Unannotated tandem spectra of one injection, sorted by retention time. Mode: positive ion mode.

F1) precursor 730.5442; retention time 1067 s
tall: 184.0728 | medium: 730.5430 | short: 86.0964; 104.1068; 124.9994; 168.0782; 185.0763

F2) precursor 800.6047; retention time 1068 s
tall: 184.0729; 800.6052 | medium: 104.1067; 132.1016; 798.6025 | short: 86.0959; 105.1109; 124.9997; 178.1069; 185.0765

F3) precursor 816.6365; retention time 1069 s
tall: 184.0729 | medium: 104.1067; 816.6370 | short: 86.0961; 124.9995; 132.1016; 185.0764; 813.6195; 814.6281

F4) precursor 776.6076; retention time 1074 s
tall: 184.0725 | medium: 104.1065; 776.6068 | short: 86.0964; 124.9994; 132.1013; 185.0754; 729.5336; 761.5607; 774.6113

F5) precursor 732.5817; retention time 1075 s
tall: 184.0728 | medium: 494.3478; 732.5817 | short: 86.0962; 124.9993; 185.0762; 236.1489; 474.3799; 495.3519; 730.5397

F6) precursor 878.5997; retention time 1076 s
tall: 184.0730; 878.6007 | medium: 859.5651; 874.5869; 875.5897; 876.5997 | short: 860.5673; 861.5714

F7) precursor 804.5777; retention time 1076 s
tall: 184.0730; 804.5808 | medium: 104.1070; 802.6215 | short: 86.0963; 124.9999; 132.1021; 185.0760; 801.6097; 802.5662

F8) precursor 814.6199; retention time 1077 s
tall: 184.0731 | medium: 104.1068; 814.6224 | short: 86.0961; 124.9997; 132.1019; 185.0761; 811.6075; 812.6165

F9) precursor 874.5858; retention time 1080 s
tall: 859.5602; 860.5640; 874.5828 | medium: 184.0723; 861.5674 | short: 438.3724; 862.5687

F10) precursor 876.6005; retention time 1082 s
tall: 876.5991 | medium: 184.0724; 859.5599; 860.5643; 874.5831 | short: 438.3694; 861.5681; 862.5721

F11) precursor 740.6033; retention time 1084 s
tall: 104.1065; 184.0726; 740.6019 | medium: 132.1012 | short: 86.0966; 105.1102; 178.1066; 185.0756; 736.6061; 737.6099

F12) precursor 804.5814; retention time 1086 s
tall: 184.0726; 804.5792 | medium: 802.6204 | short: 86.0963; 104.1068; 124.9993; 132.1012; 185.0757; 801.6148; 802.5632

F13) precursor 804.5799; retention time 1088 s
tall: 184.0731 | medium: 804.5810 | short: 86.0966; 104.1068; 124.9999; 132.1015; 185.0755; 802.5656; 802.6259

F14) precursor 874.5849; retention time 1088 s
tall: 184.0731; 874.5868 | medium: 859.5637 | short: 185.0763; 448.2831; 860.5681; 870.6978; 871.6259; 871.6972; 872.5720

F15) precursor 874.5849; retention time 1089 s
tall: 874.5869 | medium: 184.0734 | short: 448.2831; 859.5641; 860.5685; 861.5704; 870.6971; 871.6293; 871.7012; 872.5754

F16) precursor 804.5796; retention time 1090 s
tall: 184.0734 | medium: 802.5654; 804.5809 | short: 104.1067; 124.9991; 132.1018; 185.0766; 802.6271

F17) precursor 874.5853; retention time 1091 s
tall: 874.5856 | medium: 184.0727 | short: 185.0767; 448.2822; 449.2853; 859.5637; 860.5683; 870.6947; 871.6961; 872.5693

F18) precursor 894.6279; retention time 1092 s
tall: 894.6281 | short: 184.0729; 890.6183; 891.6262

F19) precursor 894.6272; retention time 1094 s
tall: 894.6274 | short: 184.0731

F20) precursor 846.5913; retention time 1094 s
tall: 184.0731; 846.5917 | short: 185.0749; 842.6301; 843.6374; 844.6771

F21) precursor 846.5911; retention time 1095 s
tall: 846.5913 | medium: 184.0731 | short: 86.0963; 104.1071; 185.0769; 819.5683; 820.5726; 842.6301; 844.6759

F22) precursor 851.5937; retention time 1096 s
tall: 184.0730; 847.5951; 848.5988; 851.5948 | medium: 819.5679; 820.5721; 849.6050 | short: 426.3010; 787.5417; 788.5499

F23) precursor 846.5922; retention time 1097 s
tall: 184.0732; 846.5916 | short: 185.0769; 819.5707; 842.6399; 844.5764; 844.6754

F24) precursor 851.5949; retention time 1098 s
tall: 184.0732; 851.5944 | medium: 819.5695; 820.5729; 847.5961; 848.6000; 849.6120 | short: 426.3005; 788.5508; 821.5765

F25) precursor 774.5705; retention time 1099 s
tall: 184.0729; 774.5705 | short: 86.0965; 104.1067; 125.0000; 185.0757; 772.5565

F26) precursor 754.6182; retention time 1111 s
tall: 184.0728 | medium: 104.1069; 752.5602; 754.6200 | short: 86.0962; 132.1013; 185.0764; 752.6390

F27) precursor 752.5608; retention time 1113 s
tall: 184.0728 | medium: 104.1068; 752.5613 | short: 132.1022; 185.0763

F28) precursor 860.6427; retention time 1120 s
tall: 860.6429 | medium: 184.0730

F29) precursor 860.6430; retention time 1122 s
tall: 860.6436 | medium: 184.0732

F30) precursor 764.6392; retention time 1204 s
tall: 184.0728 | medium: 500.3928; 764.6387 | short: 124.9988; 185.0772; 236.1495; 501.3949

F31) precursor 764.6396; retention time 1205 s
tall: 184.0728 | medium: 500.3946; 764.6404 | short: 86.0958; 124.9995; 185.0764; 236.1494; 482.3834; 501.3976

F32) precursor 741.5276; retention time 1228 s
tall: 184.0728 | medium: 738.6244; 739.6270; 741.5258 | short: 170.0583; 236.1494; 474.3788; 500.3945; 575.5043; 655.4894

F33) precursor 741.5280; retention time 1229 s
tall: 184.0726; 741.5253 | medium: 655.4902; 738.6226 | short: 236.1484; 474.3810; 500.3933; 575.5019; 656.4930; 739.6264

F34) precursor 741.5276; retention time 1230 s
tall: 184.0725; 741.5261 | medium: 655.4899; 656.4941; 738.6234 | short: 86.0957; 236.1482; 500.3939; 575.5029; 739.6262

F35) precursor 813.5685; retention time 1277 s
tall: 184.0724; 535.2689 | medium: 534.2601; 536.2711; 813.5656 | short: 185.0750; 533.2539

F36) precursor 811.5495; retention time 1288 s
tall: 184.0723 | medium: 533.2531; 534.2573; 811.5507 | short: 185.0754; 532.2454; 535.2678; 808.6147

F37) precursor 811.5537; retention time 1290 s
tall: 184.0724 | medium: 533.2533; 811.5504 | short: 124.9996; 185.0748; 532.2447; 534.2571; 535.2665; 808.6153

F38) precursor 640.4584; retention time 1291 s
tall: 162.0187; 640.4572 | short: 286.1073; 316.2077

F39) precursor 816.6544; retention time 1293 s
tall: 184.0726 | medium: 816.6511 | short: 185.0749; 534.2583; 813.5644; 814.6264

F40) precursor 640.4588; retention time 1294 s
tall: 162.0188; 640.4567 | short: 163.0214; 164.0156; 264.1248; 286.1078; 304.1180

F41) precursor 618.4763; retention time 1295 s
tall: 140.0370; 264.1254 | medium: 265.1288 | short: 141.0395; 142.0331; 266.1228

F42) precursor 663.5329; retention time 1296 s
tall: 140.0371; 162.0187; 264.1258; 308.0894 | medium: 265.1290; 309.0928; 618.4753 | short: 184.0724; 507.4763; 663.5302

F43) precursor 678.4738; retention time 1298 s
tall: 162.0190 | medium: 678.4730 | short: 140.0373; 163.0211; 164.0151; 264.1254; 286.1077; 304.1180; 523.5081

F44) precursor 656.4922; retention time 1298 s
tall: 140.0371; 264.1258 | medium: 162.0190; 265.1293 | short: 141.0402; 142.0330; 266.1229; 308.0894; 653.4606; 654.4696

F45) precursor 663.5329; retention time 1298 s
tall: 308.0897 | medium: 140.0375; 162.0188; 264.1262; 309.0930; 507.4771 | short: 184.0725; 310.0887; 508.4823; 618.4764

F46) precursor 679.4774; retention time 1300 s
tall: 162.0193 | medium: 679.4769 | short: 163.0226; 164.0165; 286.1081; 304.1187; 523.5091

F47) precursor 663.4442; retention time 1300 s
tall: 308.0901 | medium: 162.0192; 309.0931; 507.4760; 663.4434 | short: 140.0367; 184.0728; 264.1253; 310.0878; 508.4796

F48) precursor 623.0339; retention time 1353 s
tall: 477.9898; 540.0066; 623.0318 | medium: 393.9704; 413.9760; 475.9949; 558.0175

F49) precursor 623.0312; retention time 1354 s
tall: 477.9926; 540.0066; 623.0325 | medium: 393.9694; 455.9884; 475.9934; 558.0195

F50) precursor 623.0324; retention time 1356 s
tall: 477.9902; 540.0065; 623.0334 | medium: 393.9715; 475.9948; 558.0161

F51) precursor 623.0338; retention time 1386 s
tall: 540.0057; 623.0313 | medium: 331.9536; 393.9702; 455.9888; 477.9891; 558.0188

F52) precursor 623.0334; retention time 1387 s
tall: 393.9698; 477.9899; 540.0051; 623.0320 | medium: 558.0192

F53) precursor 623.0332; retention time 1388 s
tall: 540.0054; 623.0328 | medium: 393.9704; 475.9936; 477.9895; 558.0191

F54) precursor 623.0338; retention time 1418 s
tall: 540.0056; 623.0323 | medium: 393.9715; 558.0161

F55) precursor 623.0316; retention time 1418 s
tall: 393.9706; 540.0065; 558.0142; 623.0315 | medium: 475.9929; 477.9907

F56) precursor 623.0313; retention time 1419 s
tall: 393.9720; 477.9918; 540.0054; 623.0339 | medium: 475.9938

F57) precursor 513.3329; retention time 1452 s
tall: 440.3157 | medium: 441.3191; 513.3321 | short: 394.3098; 438.3011; 442.3217

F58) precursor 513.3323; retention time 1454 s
tall: 440.3157 | medium: 441.3192; 513.3317 | short: 438.2999; 442.3227

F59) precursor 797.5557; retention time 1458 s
tall: 184.0729 | medium: 537.5247 | short: 535.5081; 538.5275

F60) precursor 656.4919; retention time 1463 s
tall: 140.0373; 264.1261 | medium: 265.1286 | short: 141.0404; 266.1239

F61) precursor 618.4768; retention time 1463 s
tall: 140.0373; 264.1263 | medium: 265.1304 | short: 142.0333; 266.1240; 540.0055

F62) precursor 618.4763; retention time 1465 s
tall: 140.0371; 264.1258 | medium: 265.1294 | short: 266.1232

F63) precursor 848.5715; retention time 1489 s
tall: 184.0730 | medium: 848.5700 | short: 124.9993; 185.0767; 844.6796; 845.6812; 846.6882

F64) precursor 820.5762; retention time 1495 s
tall: 184.0726; 820.5741 | short: 86.0963; 124.9992; 185.0762; 818.5591

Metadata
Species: Hyrtios (sponge)
Preparation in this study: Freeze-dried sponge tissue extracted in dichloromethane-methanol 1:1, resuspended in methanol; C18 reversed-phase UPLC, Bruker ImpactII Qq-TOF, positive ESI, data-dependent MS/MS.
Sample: setting: Solomon Islands; extract: dichloromethane-methanol (1:1); method: C18 reversed phase, positive ESI, Bruker ImpactII Qq-TOF; material: frozen sponge tissue
Project: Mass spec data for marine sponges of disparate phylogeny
